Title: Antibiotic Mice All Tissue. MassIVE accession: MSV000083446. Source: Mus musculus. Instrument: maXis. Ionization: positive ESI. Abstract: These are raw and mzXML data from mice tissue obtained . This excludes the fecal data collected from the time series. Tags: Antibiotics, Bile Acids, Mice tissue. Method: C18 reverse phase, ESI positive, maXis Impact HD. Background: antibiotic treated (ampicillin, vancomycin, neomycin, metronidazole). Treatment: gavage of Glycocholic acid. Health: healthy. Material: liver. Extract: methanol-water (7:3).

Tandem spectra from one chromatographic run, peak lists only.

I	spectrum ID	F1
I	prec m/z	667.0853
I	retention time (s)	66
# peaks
145.047=4
276.992=4
323.142=4
455.984=5
539.995=10
621.906=5
622.027=100
623.025=19

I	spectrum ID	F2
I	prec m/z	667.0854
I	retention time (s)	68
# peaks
145.049=9
256.966=4
271.099=4
455.986=4
457.992=4
477.987=5
504.983=5
533.005=4
539.993=6
621.197=4
621.961=10
622.030=100
623.034=24
624.031=7

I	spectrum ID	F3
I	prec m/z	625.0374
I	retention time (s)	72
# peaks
289.945=2
331.952=1
352.944=1
393.966=3
413.978=3
415.975=3
455.986=3
457.978=1
475.991=4
477.992=6
478.991=2
540.007=15
541.009=4
558.016=6
622.029=100
623.031=27

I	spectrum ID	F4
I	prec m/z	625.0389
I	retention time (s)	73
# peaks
309.951=1
331.951=2
351.959=2
353.952=1
373.957=1
393.969=3
395.966=1
413.974=3
415.973=3
455.987=2
457.982=1
475.993=4
477.990=7
478.994=1
540.007=15
541.008=5
558.021=4
622.031=100
623.034=29

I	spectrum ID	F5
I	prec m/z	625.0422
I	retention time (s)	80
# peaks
269.936=1
289.943=1
331.949=2
351.961=1
393.973=2
413.977=2
415.966=2
455.986=3
475.989=3
477.987=5
478.989=1
540.004=16
541.015=2
558.016=5
559.015=1
622.028=100
623.030=27

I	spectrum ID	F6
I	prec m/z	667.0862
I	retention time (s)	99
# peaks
136.062=16
232.081=7
303.876=4
460.952=6
478.001=5
507.998=4
540.000=10
540.975=4
558.019=9
622.028=100
623.047=21

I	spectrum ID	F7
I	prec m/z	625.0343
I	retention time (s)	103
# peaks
289.938=1
331.953=1
351.955=1
393.968=3
413.975=2
415.973=2
455.985=2
475.989=3
477.986=5
478.982=1
540.004=14
541.005=3
558.016=4
622.026=100
623.029=24

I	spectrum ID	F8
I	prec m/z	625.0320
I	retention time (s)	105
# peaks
289.934=1
331.947=2
351.959=1
393.969=3
413.978=2
415.975=3
455.995=2
475.994=4
477.989=6
478.991=1
540.005=13
541.009=3
558.013=5
559.016=2
622.029=100
623.031=24

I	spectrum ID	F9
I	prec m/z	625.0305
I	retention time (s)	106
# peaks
289.948=1
331.953=2
351.961=1
393.972=3
413.978=3
415.977=3
455.989=3
457.986=1
475.992=4
477.989=6
478.992=1
540.006=13
541.008=2
558.015=4
559.026=1
622.030=100
623.033=29

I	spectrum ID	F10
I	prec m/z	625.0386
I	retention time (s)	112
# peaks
289.943=1
331.953=2
351.956=2
393.970=4
413.977=3
415.971=2
455.986=3
457.980=1
475.991=4
477.990=7
540.005=13
541.007=3
558.017=5
622.030=100
623.033=27

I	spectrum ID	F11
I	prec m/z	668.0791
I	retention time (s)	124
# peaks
97.029=3
136.062=28
176.997=3
413.251=3
476.909=3
477.995=4
507.997=5
540.002=8
541.014=3
558.028=9
604.038=3
621.957=8
622.032=100
623.035=11
624.041=3

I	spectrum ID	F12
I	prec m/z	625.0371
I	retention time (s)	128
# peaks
289.941=1
331.953=2
351.956=2
393.969=4
395.967=1
413.973=2
415.970=3
455.988=2
475.994=3
477.993=6
540.006=12
541.010=3
558.019=5
559.017=1
622.029=100
623.033=27

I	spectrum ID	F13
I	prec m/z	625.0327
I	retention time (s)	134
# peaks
289.943=1
331.952=2
351.961=2
373.971=1
393.970=3
413.974=2
415.974=2
455.986=2
457.984=1
475.987=3
477.993=5
478.987=1
540.005=16
541.004=4
558.014=6
622.030=100
623.033=26

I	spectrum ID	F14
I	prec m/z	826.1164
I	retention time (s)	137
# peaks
133.082=2
146.059=6
152.054=2
188.071=49
189.078=7
203.141=2
205.096=20
206.098=3
252.084=2
399.990=2
621.847=2
621.889=2
622.030=100
623.031=15
624.038=4
644.026=2

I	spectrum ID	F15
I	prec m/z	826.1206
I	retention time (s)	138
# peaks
132.079=2
136.059=2
146.058=4
147.061=2
159.092=2
188.032=2
188.070=64
189.075=4
205.096=31
206.102=2
228.082=1
374.116=1
478.013=1
538.971=1
574.118=1
621.890=2
622.030=100
623.030=12
624.067=2

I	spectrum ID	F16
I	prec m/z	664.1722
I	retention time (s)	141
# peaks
136.066=19
159.061=15
177.033=32
184.098=9
188.052=9
188.072=7
209.008=6
215.031=6
231.038=13
254.061=6
259.065=7
288.062=6
293.096=44
306.070=6
335.085=11
419.121=6
420.149=6
437.155=100
438.123=8
438.157=20
439.148=11
477.987=8
505.130=6
508.006=8
535.123=9
536.141=7
548.189=10
549.178=6
566.198=86
567.186=12
568.205=11
590.144=7
621.948=7
622.036=54
623.021=9
664.173=28

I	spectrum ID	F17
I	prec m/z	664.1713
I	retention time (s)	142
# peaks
136.061=19
159.058=13
175.052=10
177.034=26
183.111=5
184.095=10
209.005=8
231.044=16
254.064=11
259.109=25
260.120=4
261.125=18
288.055=9
293.098=62
294.099=6
295.099=9
306.071=5
308.073=4
325.100=8
335.080=13
357.085=5
437.152=100
438.158=25
439.162=8
491.167=11
503.161=6
507.989=6
535.125=12
548.190=9
566.190=91
567.199=17
568.199=12
589.133=4
622.025=36
623.022=5
664.166=17

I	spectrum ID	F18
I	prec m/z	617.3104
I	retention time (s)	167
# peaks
102.055=21
103.058=22
114.053=40
130.084=43
136.064=20
141.099=18
158.100=23
168.969=18
183.114=22
197.052=23
224.967=20
226.114=21
234.105=21
243.018=22
243.092=59
245.081=100
257.094=22
260.198=35
261.201=23
309.949=21
314.130=21
340.130=24
358.129=24
382.987=19
393.969=27
471.219=28
477.957=21
477.991=43
504.259=22
520.511=28
540.002=26
571.698=20
617.319=58

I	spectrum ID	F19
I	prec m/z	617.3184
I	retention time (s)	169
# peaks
125.990=93
129.069=33
130.084=38
181.116=33
195.148=34
214.107=34
226.113=48
230.113=37
247.934=33
255.148=42
283.020=32
317.128=34
332.146=33
362.048=37
377.945=35
455.995=42
475.987=60
540.009=100
558.022=67

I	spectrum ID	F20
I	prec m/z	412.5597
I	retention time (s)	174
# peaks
86.098=4
97.029=4
110.072=9
113.069=4
129.099=10
130.049=4
136.061=100
137.062=10
154.938=6
172.961=6
188.140=5
195.113=4
196.948=9
199.074=6
208.137=4
213.093=5
217.083=4
251.095=5
269.082=4
273.137=5
287.122=4
294.122=4
300.153=4
305.092=4
339.243=4
348.062=6
359.067=4
364.157=5
379.005=4
397.023=14
398.067=4

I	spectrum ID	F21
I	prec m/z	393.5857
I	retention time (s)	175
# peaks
118.058=2
136.011=1
136.061=100
137.065=8
159.097=2
171.090=2
178.070=4
184.085=1
186.080=2
198.109=1
210.108=1
211.110=1
214.072=4
216.034=2
216.075=3
226.100=2
232.081=6
243.086=10
244.085=3
251.093=2
252.117=2
254.126=3
257.103=1
270.124=1
323.077=2
323.118=4
330.058=1
334.093=1
341.123=11
342.124=3
348.070=5
349.060=1
351.072=1
359.088=2
359.132=8
360.138=1

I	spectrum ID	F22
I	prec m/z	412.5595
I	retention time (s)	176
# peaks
101.058=4
108.086=3
110.073=9
129.101=8
130.062=3
135.997=4
136.062=100
136.929=12
137.068=4
143.094=4
150.079=4
152.091=3
154.944=4
167.079=4
171.054=4
175.060=3
178.938=3
186.121=3
189.020=4
203.105=3
216.958=4
224.172=4
231.080=3
255.156=4
256.935=3
264.163=3
281.197=3
305.097=5
334.010=4
335.065=3
342.138=3
359.073=6
368.029=3
379.002=4
397.022=21
398.030=4

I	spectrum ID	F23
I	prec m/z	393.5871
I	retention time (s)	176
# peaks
97.031=1
98.985=2
129.103=2
136.061=100
137.065=5
147.089=2
172.087=2
175.088=1
178.074=4
186.077=1
198.105=1
209.106=1
210.101=1
214.072=3
214.101=1
216.032=2
232.081=5
233.090=1
243.087=9
244.087=1
250.092=2
254.131=1
270.127=1
297.103=2
298.118=1
307.089=2
312.051=2
323.117=4
330.065=2
334.086=2
341.121=9
343.128=1
348.068=5
350.088=1
359.134=13
377.148=2

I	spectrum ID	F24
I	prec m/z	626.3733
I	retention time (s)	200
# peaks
102.059=4
129.107=8
129.943=4
136.078=4
141.100=5
159.075=4
170.084=3
171.110=3
182.049=3
184.068=4
186.123=7
201.122=4
204.975=4
209.093=4
226.161=4
269.943=5
275.108=4
331.018=4
351.958=6
363.197=5
393.978=3
394.981=5
395.952=4
414.972=4
455.998=4
456.978=5
457.977=13
475.988=3
477.988=7
540.016=9
541.014=12
541.943=4
542.014=5
622.034=4
623.036=100
624.025=21

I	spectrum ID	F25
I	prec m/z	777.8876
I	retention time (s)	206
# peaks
87.063=7
88.035=11
130.049=9
133.058=42
136.058=7
146.167=5
159.060=6
186.084=5
202.089=8
226.078=7
227.060=30
228.069=12
244.083=11
245.073=39
258.104=9
259.094=5
262.103=6
288.082=5
288.114=24
298.092=6
316.112=100
317.110=7
317.141=8
333.133=13
341.131=5
357.174=8
369.145=10
387.082=11
387.146=99
388.130=9
388.161=13
389.146=9
459.178=7
638.901=5
694.385=5
710.929=7

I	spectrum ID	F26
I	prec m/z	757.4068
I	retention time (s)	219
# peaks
110.071=2
129.103=2
133.058=4
134.043=2
185.091=16
185.166=4
199.148=5
207.092=2
213.159=7
225.162=2
243.133=11
244.095=9
244.131=3
256.164=25
257.170=5
262.098=5
284.161=100
285.164=11
286.172=4
355.232=2
375.185=4
381.222=2
383.135=2
383.179=3
383.229=58
384.183=2
384.236=11
385.236=3
456.238=3
474.225=2
474.260=4
496.239=2
496.305=7
497.324=5
625.346=3
626.347=2

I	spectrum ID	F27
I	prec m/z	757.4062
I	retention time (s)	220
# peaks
110.070=12
127.049=6
129.065=5
129.106=9
130.084=6
133.061=12
143.121=8
159.073=6
169.133=5
185.093=12
185.164=8
197.105=9
199.105=6
213.153=14
216.114=6
226.087=6
228.156=7
240.101=6
243.136=28
256.165=38
280.186=6
284.159=100
285.161=12
286.179=9
344.155=6
359.156=6
377.139=7
383.226=54
384.224=11
386.238=6
398.305=6
484.923=6
496.315=18
547.284=5
617.337=6
622.041=6

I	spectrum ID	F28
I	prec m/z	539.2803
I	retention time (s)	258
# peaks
94.076=3
107.085=3
126.021=5
129.106=3
130.974=4
135.117=4
145.101=5
148.004=100
149.002=5
149.977=3
163.147=5
164.114=3
227.146=3
228.150=4
320.247=4
355.271=6
356.256=3
395.246=5
413.264=6
413.302=3
414.269=4
462.263=3
464.266=3
466.275=3
484.245=7
486.222=3
502.253=12
503.283=4
504.270=4
518.243=8
519.223=9
520.226=7
520.272=12
521.266=5
534.204=4
539.286=5

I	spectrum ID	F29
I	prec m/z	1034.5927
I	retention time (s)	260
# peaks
126.022=4
337.249=3
355.258=2
462.263=20
463.267=9
464.261=2
480.274=100
481.278=31
482.277=12
483.283=2
498.284=24
499.285=9
500.284=2
516.293=6
517.297=2
1031.585=6
1032.600=3

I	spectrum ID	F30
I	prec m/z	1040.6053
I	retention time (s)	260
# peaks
81.031=7
239.178=4
461.256=5
462.265=14
463.268=9
480.275=100
481.279=27
482.281=20
483.275=16
498.283=40
499.255=5
499.291=9
500.282=5
501.289=7
507.194=4
516.302=55
517.289=13
518.288=5
518.312=7
521.248=6
532.281=5
533.320=13
538.281=26
1013.540=5
1013.607=5
1031.410=5
1031.590=94
1032.467=7
1032.585=60
1033.576=25
1034.593=18
1036.587=6

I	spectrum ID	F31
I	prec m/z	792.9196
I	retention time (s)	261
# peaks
126.019=4
159.116=3
337.249=3
355.269=3
356.266=3
462.266=28
463.261=5
464.291=3
480.278=100
481.222=4
481.284=31
482.233=2
482.275=9
498.289=19
499.296=4
500.210=6
501.228=2
516.305=4
517.304=2
518.234=2
538.278=12
538.343=2
539.281=4
540.284=3
771.427=4
792.914=3

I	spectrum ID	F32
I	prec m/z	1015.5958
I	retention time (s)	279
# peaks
164.000=3
319.235=5
337.253=14
338.256=4
383.179=3
439.667=3
461.859=4
462.176=4
462.216=6
462.266=94
463.269=37
464.276=18
465.178=3
480.192=3
480.275=100
481.280=25
482.281=13
498.287=73
499.291=24
500.284=4
502.210=4
516.218=4
516.298=45
517.300=20
518.247=5
518.292=7
538.288=3
565.780=5
599.827=4
1015.592=3

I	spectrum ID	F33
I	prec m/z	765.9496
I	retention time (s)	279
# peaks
215.143=3
336.714=4
337.251=13
462.265=100
463.269=30
464.275=25
480.279=78
481.280=12
482.291=6
498.222=10
498.288=58
499.296=15
500.286=7
501.296=5
516.230=3
516.301=32
517.298=9
518.243=4
518.307=5
572.271=3

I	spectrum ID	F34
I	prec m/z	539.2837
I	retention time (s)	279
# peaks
105.070=3
121.067=3
126.024=6
133.100=4
148.002=100
175.151=4
185.140=4
209.136=7
227.142=7
230.047=4
240.191=4
286.059=3
296.211=4
321.246=4
325.126=3
337.248=6
338.250=6
359.227=5
360.237=4
377.248=12
395.255=10
395.833=3
396.268=3
413.261=18
414.265=7
462.261=4
463.272=6
465.270=5
484.248=21
485.250=6
486.235=4
500.221=4
501.212=5
502.257=11
503.269=7
537.251=4

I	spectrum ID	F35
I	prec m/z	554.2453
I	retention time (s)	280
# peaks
148.003=3
337.229=1
359.227=1
413.193=1
414.260=1
462.290=1
484.246=4
486.233=1
500.205=4
501.218=1
502.258=1
516.193=1
518.224=4
519.231=3
520.233=1
536.232=16
537.231=4
538.234=3
554.246=100

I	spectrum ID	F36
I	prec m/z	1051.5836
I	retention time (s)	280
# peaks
324.197=4
462.269=33
463.267=15
480.275=17
481.280=12
482.291=6
498.283=71
499.240=4
499.290=22
500.289=4
516.299=63
517.292=24
518.292=7
520.327=4
533.327=72
534.329=22
535.323=8
538.238=4
538.281=15
539.292=9
735.358=4
1013.555=5
1014.580=6
1015.567=6
1016.599=6
1031.586=100
1032.515=9
1032.597=85
1033.599=21
1034.599=18
1035.561=12
1048.605=7

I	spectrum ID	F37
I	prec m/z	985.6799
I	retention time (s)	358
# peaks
104.052=14
152.066=18
158.091=12
159.092=15
177.098=12
226.120=16
227.136=15
448.236=11
488.222=13
503.290=12
556.310=16
580.216=18
580.308=100
581.312=28
596.298=14
610.311=38
616.179=15
628.344=16
646.344=12
649.290=17
826.370=20
826.416=18
827.405=12
952.431=30
953.437=13
970.460=43
981.815=13

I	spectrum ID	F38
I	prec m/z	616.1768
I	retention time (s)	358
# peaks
82.023=5
93.072=6
109.030=5
129.066=4
153.111=4
220.034=6
237.221=4
255.035=4
279.176=4
294.067=4
311.254=18
359.255=7
463.283=7
555.199=4
556.165=5
557.163=44
558.167=17
559.158=5
614.194=5
616.185=100

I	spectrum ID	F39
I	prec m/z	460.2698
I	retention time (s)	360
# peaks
83.052=5
91.046=4
107.088=15
108.090=5
111.045=6
119.085=100
120.089=18
129.053=6
133.067=7
135.082=29
147.116=4
176.096=4
247.163=4
256.880=3
341.163=4
435.989=4

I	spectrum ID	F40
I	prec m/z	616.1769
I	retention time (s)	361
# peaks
106.064=5
107.089=2
122.059=8
123.068=3
124.069=5
134.058=3
140.065=6
145.106=2
152.068=11
170.078=5
188.092=45
189.101=4
206.105=14
207.104=3
220.035=16
276.062=4
294.072=8
311.257=99
312.262=12
313.272=2
437.198=3
512.275=14
513.262=2
530.286=21
531.283=6
555.162=4
556.155=3
557.031=2
557.092=3
557.165=43
558.164=20
561.307=3
578.311=2
580.309=3
614.180=7
616.176=100
